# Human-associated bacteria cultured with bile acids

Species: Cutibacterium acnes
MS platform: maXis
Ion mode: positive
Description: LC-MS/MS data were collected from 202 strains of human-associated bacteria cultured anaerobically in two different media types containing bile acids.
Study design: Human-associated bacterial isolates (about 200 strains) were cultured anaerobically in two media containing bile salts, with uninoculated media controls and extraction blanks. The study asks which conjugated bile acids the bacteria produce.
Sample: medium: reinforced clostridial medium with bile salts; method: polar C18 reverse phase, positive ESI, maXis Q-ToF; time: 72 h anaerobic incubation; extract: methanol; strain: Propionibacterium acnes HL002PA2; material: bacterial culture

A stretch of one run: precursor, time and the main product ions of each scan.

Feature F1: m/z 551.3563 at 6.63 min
(551.358 100); (549.311 7); (502.195 4); (484.214 4); (465.257 4); (455.996 3); (449.323 3); (437.284 5);
(437.258 3); (429.062 6); (395.238 5); (394.221 8); (388.783 5); (366.221 3); (350.875 5); (345.232 5);
(335.070 5); (308.181 5); (307.935 3); (306.245 5); (282.279 4); (261.044 6); (230.116 7); (227.132 5);
(226.948 5); (224.067 6); (223.097 3); (197.071 8); (194.083 4); (193.818 6); (193.042 4); (187.141 4);
(158.968 6); (156.945 4); (147.002 6); (90.973 5)

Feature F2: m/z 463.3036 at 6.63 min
(463.303 100); (461.294 6); (461.012 5); (417.292 10); (390.254 7); (389.270 11); (382.095 6); (307.143 7);
(303.229 5); (234.970 8); (184.890 14); (182.897 8); (158.970 9); (149.024 12); (143.044 8); (127.036 15);
(90.975 20)

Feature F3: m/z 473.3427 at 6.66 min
(473.345 100); (432.055 8); (384.771 7); (326.308 7); (286.110 7); (284.814 5); (253.055 11); (216.128 9);
(200.956 46); (198.959 6); (193.083 6); (191.000 5); (182.081 8); (158.967 6); (140.069 11); (121.106 8);
(90.975 6)

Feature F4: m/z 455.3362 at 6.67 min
(455.338 100); (400.178 2); (392.359 2); (366.404 2); (359.963 3); (344.215 4); (317.215 2); (316.189 3);
(315.192 2); (293.143 2); (200.222 4); (189.953 3); (184.891 17); (169.046 3); (137.061 4); (133.063 3)

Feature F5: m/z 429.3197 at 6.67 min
(429.318 100); (427.458 3); (427.258 3); (426.463 7); (397.287 3); (389.107 5); (333.246 4); (226.952 18);
(184.982 2); (184.888 5); (158.968 15); (154.969 5); (111.114 4); (90.976 28)

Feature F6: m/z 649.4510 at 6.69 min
(649.447 100); (647.448 4); (647.407 3); (647.312 2); (646.895 3); (646.746 3); (605.060 4); (586.141 3);
(519.308 3); (514.960 2); (508.261 2); (503.263 3); (479.749 3); (463.230 3); (437.188 2); (420.904 2);
(412.835 3); (377.247 2); (318.162 3); (311.299 2); (310.832 2); (283.260 2); (281.155 2); (271.199 2);
(250.170 4); (242.848 3); (226.952 3); (226.877 4); (207.035 2); (184.893 6); (174.954 4); (172.955 3);
(158.960 4); (143.984 4); (140.970 3); (133.098 4)

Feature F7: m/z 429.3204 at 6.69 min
(429.318 100); (386.998 4); (315.111 4); (281.132 4); (268.010 6); (242.843 4); (233.051 4); (231.096 4);
(215.139 6); (159.966 4); (158.963 31); (121.030 4); (108.092 5); (97.011 5); (90.977 33)

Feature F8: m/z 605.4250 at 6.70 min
(605.420 100); (603.383 4); (602.557 2); (588.364 2); (587.387 2); (568.315 3); (559.269 2); (552.174 3);
(547.318 2); (521.312 3); (494.939 3); (474.858 2); (473.166 2); (467.259 3); (465.226 3); (460.804 4);
(432.119 2); (424.773 6); (376.201 3); (354.899 4); (349.146 3); (336.928 11); (334.917 3); (320.861 2);
(301.174 2); (290.142 2); (285.814 3); (269.867 2); (267.136 3); (260.097 2); (201.958 3); (200.954 19);
(163.036 2); (158.964 3); (152.078 3); (132.984 3)

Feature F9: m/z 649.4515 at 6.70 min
(649.449 100); (647.400 7); (647.279 6); (646.993 9); (646.688 5); (644.897 7); (614.257 5); (508.683 7);
(503.106 5); (456.160 7); (450.251 6); (445.146 7); (426.894 6); (407.749 7); (396.272 7); (390.298 6);
(382.784 6); (378.247 5); (377.254 8); (371.906 5); (371.214 6); (368.155 5); (350.812 6); (348.174 5);
(320.857 7); (315.222 7); (310.923 9); (310.841 6); (267.084 6); (264.248 5); (242.948 9); (226.957 6);
(176.968 7); (169.138 8); (149.043 6); (140.077 8)

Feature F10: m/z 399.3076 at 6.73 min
(399.309 100); (383.285 6); (359.145 4); (353.152 7); (323.185 5); (312.284 7); (311.300 7); (287.958 5);
(287.124 4); (286.898 5); (284.814 13); (283.263 8); (259.134 5); (222.148 9); (193.010 6); (184.889 7);
(139.053 4); (129.019 31); (128.956 9); (93.071 9); (90.976 8)

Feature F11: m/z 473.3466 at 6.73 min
(473.346 100); (471.365 5); (471.320 9); (470.282 6); (459.282 3); (417.265 4); (395.094 6); (346.793 6);
(331.291 5); (305.208 7); (289.084 6); (268.978 4); (226.953 5); (223.134 6); (213.058 4); (203.067 3);
(200.953 23); (193.088 4); (193.049 6); (179.919 6); (158.964 4); (135.004 5); (90.975 5); (81.070 5)

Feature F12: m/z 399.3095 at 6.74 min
(399.311 100); (353.116 6); (343.169 5); (315.189 7); (312.302 4); (287.134 10); (283.258 6); (269.264 3);
(266.122 6); (182.905 7); (131.053 6); (128.953 7); (109.102 5)

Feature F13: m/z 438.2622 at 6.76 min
(438.260 100); (435.216 4); (372.294 5); (356.162 4); (308.051 6); (304.218 7); (295.977 5); (266.146 6);
(255.132 7); (239.237 5); (225.073 4); (205.081 8); (202.212 4); (186.892 6); (184.891 12); (184.206 6);
(151.072 7); (124.053 6); (82.945 5)

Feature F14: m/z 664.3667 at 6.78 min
(664.364 100); (646.360 7); (635.144 3); (621.372 11); (609.306 7); (608.311 4); (602.368 3); (559.349 3);
(552.253 3); (547.273 3); (546.301 7); (521.322 2); (489.229 3); (451.390 3); (435.279 2); (406.225 3);
(395.295 2); (350.210 3); (346.785 6); (339.103 3); (321.867 2); (321.099 4); (320.864 4); (311.291 6);
(299.093 4); (287.172 3); (283.273 3); (253.875 3); (226.952 6); (221.155 2); (219.116 2); (212.170 3);
(200.949 8); (185.891 3); (158.963 8); (99.050 3)

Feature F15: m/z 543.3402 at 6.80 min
(543.339 55); (541.533 2); (540.530 2); (507.978 1); (487.304 4); (478.244 2); (477.301 3); (476.298 18);
(474.283 3); (415.243 1); (409.256 3); (408.245 18); (407.242 100); (387.199 1); (379.194 1); (362.846 2);
(360.222 1); (320.858 2); (318.154 2); (312.298 4); (311.298 4); (304.280 1); (294.864 2); (284.290 2);
(273.179 1); (266.149 4); (258.151 1); (256.266 2); (252.877 3); (232.138 3); (226.885 1); (215.007 2);
(202.958 2); (200.952 13); (128.954 1); (123.080 1)

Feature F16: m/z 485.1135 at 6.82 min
(485.115 100); (483.291 5); (483.242 5); (450.258 8); (438.260 3); (437.268 17); (433.190 5); (423.325 5);
(415.283 7); (415.119 6); (381.047 5); (371.242 5); (327.106 4); (283.262 9); (283.047 5); (279.157 5);
(230.236 5); (228.233 9); (223.053 5); (218.206 3); (210.050 4); (209.118 5); (186.898 5); (184.891 11);
(181.085 5); (158.966 6); (151.070 6); (127.037 5); (123.045 9); (102.127 4); (95.088 5)

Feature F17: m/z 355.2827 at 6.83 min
(355.281 100); (321.272 2); (284.298 2); (254.862 2); (216.180 3); (215.104 2); (209.157 3); (175.077 2);
(173.082 2); (161.100 3); (157.098 2); (141.075 2); (137.058 3); (133.072 3); (131.086 3); (121.030 3);
(119.051 3); (115.058 6); (109.103 3); (96.993 5); (93.069 4); (90.979 3); (78.981 2); (77.007 4)

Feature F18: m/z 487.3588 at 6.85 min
(487.361 100); (485.477 5); (485.113 9); (484.380 6); (430.250 9); (385.195 4); (372.037 5); (366.080 4);
(348.781 6); (305.164 5); (284.814 11); (283.263 16); (281.113 6); (280.996 5); (267.127 4); (229.233 7);
(220.976 7); (218.920 3); (186.890 7); (181.065 4); (172.928 3); (128.951 4); (82.946 6); (80.949 12)

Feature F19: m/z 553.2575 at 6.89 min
(553.254 100); (551.635 28); (551.332 4); (551.060 3); (550.630 76); (550.524 3); (510.990 2); (489.289 4);
(488.295 12); (487.297 2); (481.242 2); (478.246 3); (461.284 2); (432.231 2); (419.182 2); (407.238 4);
(392.287 3); (357.162 5); (346.787 2); (322.187 4); (310.282 2); (308.219 2); (287.170 2); (275.170 4);
(231.998 3); (230.077 5); (226.952 6); (200.956 2); (191.105 3); (184.888 3); (158.967 4); (157.024 2);
(139.075 3); (84.066 3); (83.061 11); (80.949 5)

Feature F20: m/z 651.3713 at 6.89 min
(651.372 100); (649.442 24); (649.328 11); (648.427 19); (603.433 9); (581.332 8); (579.308 10); (516.968 9);
(465.253 9); (449.258 10); (393.261 15); (383.212 8); (381.165 12); (378.825 12); (353.261 9); (343.179 8);
(331.999 13); (328.180 13); (320.062 9); (312.302 12); (311.154 9); (300.129 11); (283.266 17); (279.163 10);
(263.086 11); (252.879 15); (244.990 15); (243.938 13); (243.145 10); (232.185 9); (226.960 15); (200.947 11);
(184.887 15); (174.950 19); (133.095 8); (90.977 19)

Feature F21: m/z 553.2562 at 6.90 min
(553.261 100); (551.633 20); (551.355 4); (550.632 42); (550.574 2); (550.348 3); (505.255 2); (505.120 2);
(486.014 2); (480.467 3); (447.146 2); (432.285 2); (430.830 2); (422.787 2); (421.192 2); (420.184 6);
(419.182 5); (405.166 2); (399.269 5); (361.237 2); (322.111 3); (321.176 2); (311.288 2); (307.161 3);
(297.154 2); (293.140 2); (285.291 2); (254.064 3); (250.974 4); (216.943 2); (216.926 2); (184.888 7);
(179.064 3); (166.088 3); (158.963 5); (90.976 9)

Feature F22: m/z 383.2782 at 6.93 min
(383.275 100); (381.178 4); (365.322 3); (337.253 3); (325.161 5); (249.132 6); (239.176 4); (224.878 5);
(197.083 4); (184.884 4); (143.087 3); (142.945 8); (128.953 6); (117.067 5); (109.105 4); (103.023 4);
(90.976 5); (81.070 4)

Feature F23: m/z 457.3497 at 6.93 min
(457.351 100); (393.159 3); (372.167 4); (367.156 4); (347.180 4); (338.177 3); (317.216 2); (317.099 3);
(307.146 3); (276.024 3); (261.130 2); (252.867 4); (244.845 2); (221.114 3); (204.101 3); (200.199 3);
(185.890 3); (184.893 20); (182.889 3); (167.128 3); (137.134 4)

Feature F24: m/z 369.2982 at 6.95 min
(369.298 100); (325.257 6); (294.206 3); (283.190 3); (282.150 3); (252.882 5); (223.147 3); (199.145 6);
(197.060 6); (184.890 66); (173.076 4); (163.071 5); (106.034 5); (91.048 4)

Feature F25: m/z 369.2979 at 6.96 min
(369.297 100); (367.043 2); (301.213 2); (300.891 5); (252.878 2); (217.079 2); (207.061 5); (186.890 3);
(184.889 12); (155.104 2); (139.113 3); (123.032 3)

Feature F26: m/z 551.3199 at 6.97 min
(551.323 100); (549.156 6); (548.416 6); (548.352 7); (510.008 5); (507.063 6); (503.246 6); (496.262 7);
(495.254 30); (491.418 9); (490.437 8); (482.244 5); (437.264 13); (416.094 8); (412.898 6); (409.229 6);
(407.188 8); (395.200 6); (369.152 8); (341.190 8); (322.165 8); (299.686 6); (299.357 8); (298.345 21);
(293.156 7); (291.193 7); (287.888 7); (278.228 7); (277.979 6); (269.302 7); (258.108 11); (214.005 6);
(193.086 10); (184.892 6); (181.025 9); (101.071 5)

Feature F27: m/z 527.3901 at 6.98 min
(527.390 100); (525.389 2); (525.315 4); (525.290 3); (524.616 2); (481.138 3); (446.978 3); (425.171 3);
(413.200 2); (400.320 5); (353.201 3); (349.180 2); (349.108 2); (346.791 3); (336.131 3); (335.155 4);
(326.207 3); (320.863 6); (270.894 3); (263.123 3); (256.119 2); (253.873 3); (252.877 17); (244.070 2);
(237.144 3); (226.955 7); (215.023 3); (201.010 4); (190.964 3); (185.890 3); (184.891 9); (177.059 3);
(158.965 9); (119.084 3); (106.052 4); (90.977 9)

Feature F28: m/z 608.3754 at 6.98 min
(608.379 73); (606.395 3); (605.901 3); (605.442 9); (604.900 3); (592.141 2); (574.821 3); (563.711 2);
(552.362 3); (517.441 3); (488.291 2); (482.281 2); (471.343 4); (436.260 2); (407.244 6); (404.920 4);
(401.233 3); (372.168 2); (371.159 3); (338.940 3); (336.980 3); (336.932 26); (334.931 4); (333.142 2);
(271.120 2); (271.001 2); (261.184 3); (226.951 3); (212.135 2); (204.075 2); (201.951 2); (200.954 100);
(171.096 2); (158.966 3); (148.055 3); (83.061 4)

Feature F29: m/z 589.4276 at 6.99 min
(589.428 100); (586.363 4); (472.932 2); (457.293 3); (451.089 2); (435.241 3); (407.241 3); (396.161 2);
(387.372 3); (385.967 2); (362.900 2); (320.863 21); (315.183 2); (312.324 2); (308.186 3); (294.130 3);
(280.160 2); (279.156 7); (270.886 3); (252.880 17); (250.173 6); (245.098 4); (236.133 3); (226.951 3);
(224.876 2); (211.093 3); (200.942 3); (192.993 3); (191.104 3); (184.894 13); (163.075 8); (158.970 2);
(138.051 4); (121.105 3); (90.977 2); (83.061 6)

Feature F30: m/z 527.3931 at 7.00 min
(527.393 100); (525.852 6); (525.340 10); (525.298 9); (524.322 18); (457.332 11); (438.208 7); (388.937 6);
(388.037 7); (387.137 13); (331.152 7); (325.197 17); (320.866 8); (287.317 11); (283.266 15); (281.097 6);
(279.117 6); (253.873 12); (252.881 36); (241.275 13); (232.923 9); (211.129 9); (207.098 6); (200.959 11);
(190.926 8); (186.888 7); (185.886 7); (184.892 31); (167.075 6); (158.969 24); (155.084 6); (142.945 8);
(132.986 8); (131.080 8); (128.957 8); (90.976 20)

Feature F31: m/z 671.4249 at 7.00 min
(671.425 100); (669.431 5); (669.397 3); (634.827 3); (616.371 5); (615.357 12); (613.345 4); (535.322 3);
(501.149 4); (488.307 4); (443.205 8); (424.782 3); (408.246 6); (408.185 4); (407.354 3); (407.237 43);
(406.458 3); (395.793 4); (387.355 3); (361.217 9); (360.216 55); (336.932 3); (328.893 4); (322.329 3);
(283.268 3); (279.161 13); (226.948 15); (213.063 3); (206.083 4); (200.955 16); (191.028 3); (185.890 3);
(175.961 3); (158.965 15); (156.960 3); (117.090 4)

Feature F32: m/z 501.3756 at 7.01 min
(501.376 100); (499.310 2); (480.432 3); (437.185 4); (436.231 2); (435.240 4); (359.145 3); (324.824 3);
(320.863 2); (310.825 2); (294.870 4); (262.708 3); (253.877 1); (252.879 21); (239.054 6); (232.903 2);
(231.082 2); (228.867 3); (226.951 21); (226.878 6); (221.041 2); (205.034 3); (184.889 30); (177.052 3);
(160.969 2); (158.964 37); (150.065 2); (125.026 2); (121.064 2); (91.980 2); (90.977 46)

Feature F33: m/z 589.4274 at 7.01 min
(589.429 100); (587.552 5); (587.485 4); (558.019 3); (554.872 2); (543.392 2); (529.317 4); (519.294 2);
(501.284 2); (477.206 2); (409.236 3); (407.244 8); (321.861 4); (320.857 10); (315.193 4); (312.141 3);
(299.133 4); (294.185 3); (284.824 2); (280.167 8); (279.156 62); (252.879 14); (250.884 8); (226.948 2);
(202.094 3); (200.955 2); (188.071 3); (184.888 15); (158.961 8); (157.083 4); (151.074 3); (140.067 2);
(123.042 4); (109.101 3); (87.042 3); (83.060 3)

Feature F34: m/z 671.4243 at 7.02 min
(671.424 100); (669.533 2); (668.337 2); (667.369 2); (616.365 3); (615.367 8); (615.292 2); (606.402 3);
(605.384 10); (604.378 23); (535.332 3); (450.269 2); (443.198 4); (420.826 2); (409.240 2); (408.243 13);
(407.242 58); (361.215 10); (360.217 73); (345.218 2); (336.924 3); (318.159 2); (312.296 3); (279.161 3);
(265.913 2); (264.928 2); (262.103 2); (258.083 2); (257.110 3); (233.079 2); (226.948 2); (205.085 2);
(200.951 9); (169.083 2); (151.076 5); (91.042 2)

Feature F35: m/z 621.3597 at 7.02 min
(621.361 100); (619.408 3); (619.354 2); (618.358 6); (565.366 2); (565.300 4); (558.021 11); (541.007 4);
(540.006 38); (522.319 2); (521.313 8); (520.301 2); (519.288 3); (477.994 16); (475.995 12); (456.990 2);
(455.984 6); (415.976 3); (413.979 4); (411.981 3); (393.970 9); (391.971 3); (373.966 2); (353.962 2);
(352.941 3); (352.807 2); (351.962 3); (349.960 2); (331.949 4); (329.959 2); (291.938 2); (290.931 3);
(289.949 2); (288.933 2); (287.945 4); (206.967 2)

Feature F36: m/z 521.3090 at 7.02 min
(521.308 100); (519.324 1); (517.450 2); (476.283 2); (472.376 2); (467.263 4); (466.245 3); (465.244 24);
(462.957 2); (462.360 2); (457.326 2); (457.234 2); (435.229 3); (432.207 2); (424.230 2); (357.152 2);
(349.214 2); (347.181 2); (335.109 2); (325.116 2); (318.247 2); (299.350 2); (293.129 2); (291.964 1);
(290.858 2); (253.006 2); (252.870 3); (251.127 2); (247.051 2); (240.268 5); (184.889 8); (182.890 2);
(158.964 4); (132.995 2); (90.978 2); (82.947 3)

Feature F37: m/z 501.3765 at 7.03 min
(501.377 100); (499.301 43); (480.455 3); (473.284 4); (454.267 4); (453.249 11); (438.234 2); (435.240 15);
(350.209 3); (327.225 2); (279.126 2); (254.116 2); (253.101 3); (252.879 15); (248.131 2); (241.076 5);
(239.051 8); (226.952 23); (223.060 3); (221.045 4); (213.077 5); (195.060 4); (193.052 4); (184.889 30);
(182.894 6); (177.056 3); (176.043 3); (169.045 3); (165.059 3); (162.026 3); (158.964 54); (151.071 3);
(149.061 8); (146.084 3); (98.066 3); (90.976 36)
